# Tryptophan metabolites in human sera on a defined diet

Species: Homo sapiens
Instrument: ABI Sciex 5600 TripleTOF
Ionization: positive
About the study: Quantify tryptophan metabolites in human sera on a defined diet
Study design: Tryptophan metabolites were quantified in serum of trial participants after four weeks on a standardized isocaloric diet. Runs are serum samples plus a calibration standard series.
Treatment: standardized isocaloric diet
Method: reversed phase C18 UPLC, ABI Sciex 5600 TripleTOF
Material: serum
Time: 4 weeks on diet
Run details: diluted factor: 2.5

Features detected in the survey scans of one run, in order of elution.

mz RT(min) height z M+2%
209.136 8.93 4.8e2 - -
255.185 8.93 4.0e2 - -
277.171 8.93 3.0e2 - -
239.116 8.93 2.4e2 - -
221.175 8.93 1.3e2 - -
115.949 8.93 1.1e2 - -
201.094 8.93 1.1e2 - -
90.954 8.93 1.1e2 - -
165.106 8.93 9.8e1 - -
305.187 8.93 8.9e1 - -
172.149 8.97 3.2e2 - -
86.103 8.97 4.4e1 - -
285.201 9.05 1.2e2 - -
170.111 9.05 7.3e1 - -
89.946 9.09 5.4e2 - -
95.092 9.09 4.5e2 - -
85.071 9.09 4.3e2 - -
213.169 9.09 3.6e2 - -
297.200 9.09 3.3e2 - -
195.119 9.09 3.3e2 - -
238.145 9.09 3.1e2 - -
137.144 9.09 3.0e2 - -
81.075 9.09 2.5e2 - -
123.126 9.09 2.4e2 - -
300.177 9.09 2.0e2 - -
167.122 9.09 2.0e2 - -
325.198 9.09 1.9e2 - -
105.078 9.09 1.6e2 - -
132.015 9.09 1.0e2 - -
203.126 9.09 1.0e2 - -
151.089 9.09 9.5e1 - -
144.009 9.09 9.3e1 - -
186.239 9.09 8.4e1 - -
175.993 9.09 8.2e1 - -
218.951 9.09 8.1e1 - -
163.126 9.09 7.4e1 - -
166.104 9.09 7.1e1 - -
135.957 9.09 5.3e1 - -
277.171 9.12 2.9e2 - -
315.168 9.12 2.5e2 - -
235.120 9.12 1.2e2 - -
138.000 9.12 5.8e1 - -
71.934 9.20 2.3e2 - -
193.102 9.20 2.2e2 - -
69.049 9.20 1.7e2 - -
367.342 9.20 5.9e1 - -
79.005 9.20 4.9e1 - -
281.167 9.24 3.1e2 - -
463.343 9.24 1.5e2 - -
225.170 9.24 1.4e2 - -
85.947 9.24 8.5e1 - -
339.303 9.28 5.0e2 - -
267.150 9.28 2.2e2 - -
56.052 9.28 1.8e2 - -
73.950 9.28 7.6e1 - -
183.095 9.28 6.5e1 - -
68.998 9.28 5.6e1 - -
258.916 9.28 4.9e1 - -
96.053 9.28 4.5e1 - -
379.301 9.32 5.2e2 - -
118.096 9.32 4.6e2 - -
327.114 9.32 4.6e2 - -
441.356 9.32 4.4e2 - -
113.973 9.32 4.4e2 - -
114.101 9.32 3.8e2 - -
128.962 9.32 3.0e2 - -
141.971 9.32 3.0e2 - -
137.073 9.32 3.0e2 - -
130.061 9.32 2.9e2 - -
123.090 9.32 2.8e2 - -
143.972 9.32 2.7e2 - -
140.082 9.32 2.7e2 - -
138.992 9.32 2.6e2 - -
84.966 9.32 2.6e2 - -
150.140 9.32 2.6e2 - -
100.965 9.32 2.5e2 - -
126.067 9.32 2.4e2 - -
241.170 9.32 2.2e2 - -
225.982 9.32 2.1e2 - -
141.105 9.32 2.0e2 - -
181.140 9.32 2.0e2 - -
135.128 9.32 2.0e2 - -
155.018 9.32 1.7e2 - -
128.079 9.32 1.6e2 - -
103.964 9.32 1.4e2 - -
101.950 9.32 1.4e2 - -
157.981 9.32 1.4e2 - -
257.167 9.32 1.4e2 - -
123.109 9.32 1.2e2 - -
99.052 9.32 1.1e2 - -
381.232 9.32 1.1e2 - -
109.074 9.32 1.0e2 - -
296.180 9.32 9.7e1 - -
255.186 9.35 4.7e2 - -
195.158 9.35 3.3e2 - -
177.146 9.35 1.7e2 - -
167.086 9.35 1.1e2 - -
271.293 9.35 6.8e1 - -
315.213 9.43 4.9e2 - -
241.167 9.43 3.5e2 - -
183.120 9.43 1.9e2 - -
337.199 9.43 1.7e2 - -
371.354 9.43 1.4e2 - -
199.117 9.43 8.5e1 - -
209.175 9.43 5.3e1 - -
335.162 9.47 5.5e2 - -
209.138 9.47 5.3e2 - -
413.314 9.47 4.4e2 - -
371.143 9.47 4.4e2 - -
239.114 9.47 3.8e2 - -
252.128 9.47 3.4e2 - -
208.964 9.47 3.1e2 - -
97.973 9.47 2.6e2 - -
323.181 9.47 2.3e2 - -
310.234 9.47 2.3e2 - -
235.155 9.47 2.0e2 - -
297.201 9.47 2.0e2 - -
165.106 9.47 1.9e2 - -
274.116 9.47 1.9e2 - -
221.138 9.47 1.8e2 - -
253.131 9.47 1.8e2 - -
122.974 9.47 1.7e2 - -
102.022 9.47 1.7e2 - -
188.072 9.47 1.6e2 - -
144.115 9.47 1.5e2 - -
170.132 9.47 1.3e2 - -
145.968 9.47 1.3e2 - -
110.018 9.47 1.3e2 - -
129.064 9.47 1.3e2 - -
132.077 9.47 1.2e2 - -
359.246 9.47 1.1e2 - -
104.017 9.47 1.1e2 - -
133.941 9.47 1.0e2 - -
239.261 9.47 8.7e1 - -
282.311 9.47 8.7e1 - -
250.169 9.55 4.1e2 - -
294.274 9.55 3.1e2 - -
270.308 9.55 1.8e2 - -
197.173 9.55 1.7e2 - -
159.978 9.55 1.7e2 - -
327.178 9.55 1.6e2 - -
131.979 9.55 1.6e2 - -
97.962 9.55 1.6e2 - -
237.191 9.55 1.3e2 - -
171.165 9.55 1.2e2 - -
267.187 9.55 1.1e2 - -
271.144 9.55 1.0e2 - -
208.152 9.55 9.9e1 - -
144.009 9.55 8.9e1 - -
113.070 9.55 8.3e1 - -
145.064 9.55 7.9e1 - -
311.183 9.55 7.7e1 - -
311.220 9.58 3.3e2 - -
101.972 9.58 1.0e2 - -
293.168 9.62 2.3e2 - -
309.202 9.62 2.0e2 - -
203.073 9.62 1.9e2 - -
257.166 9.62 1.8e2 - -
392.333 9.62 1.7e2 - -
116.984 9.62 1.5e2 - -
367.214 9.62 1.4e2 - -
234.115 9.62 1.4e2 - -
123.064 9.62 1.4e2 - -
181.102 9.62 1.4e2 - -
137.075 9.62 1.3e2 - -
348.253 9.62 1.3e2 - -
101.068 9.62 7.1e1 - -
155.086 9.62 7.0e1 - -
155.121 9.66 4.6e2 - -
111.089 9.66 4.3e2 - -
207.158 9.66 4.2e2 - -
301.157 9.66 9.8e1 - -
355.148 9.70 3.2e2 - -
139.087 9.70 2.2e2 - -
197.101 9.74 6.1e2 - -
302.171 9.74 1.3e2 - -
225.281 9.74 9.1e1 - -
188.087 9.74 8.6e1 - -
285.197 9.78 5.5e2 - -
237.137 9.78 5.0e2 - -
269.165 9.78 4.9e2 - -
391.327 9.78 4.8e2 - -
195.121 9.78 3.4e2 - -
339.216 9.78 2.6e2 - -
279.123 9.78 2.2e2 - -
199.114 9.78 1.7e2 - -
163.126 9.78 1.5e2 - -
141.002 9.78 1.5e2 - -
178.139 9.78 1.3e2 - -
241.130 9.78 1.1e2 - -
355.110 9.78 8.5e1 - -
171.013 9.78 7.1e1 - -
189.145 9.78 6.2e1 - -
188.070 9.78 6.2e1 - -
221.209 9.78 5.4e1 - -
213.132 9.81 2.5e2 - -
214.202 9.81 2.2e2 - -
191.125 9.81 1.7e2 - -
273.197 9.81 1.3e2 - -
249.173 9.81 8.6e1 - -
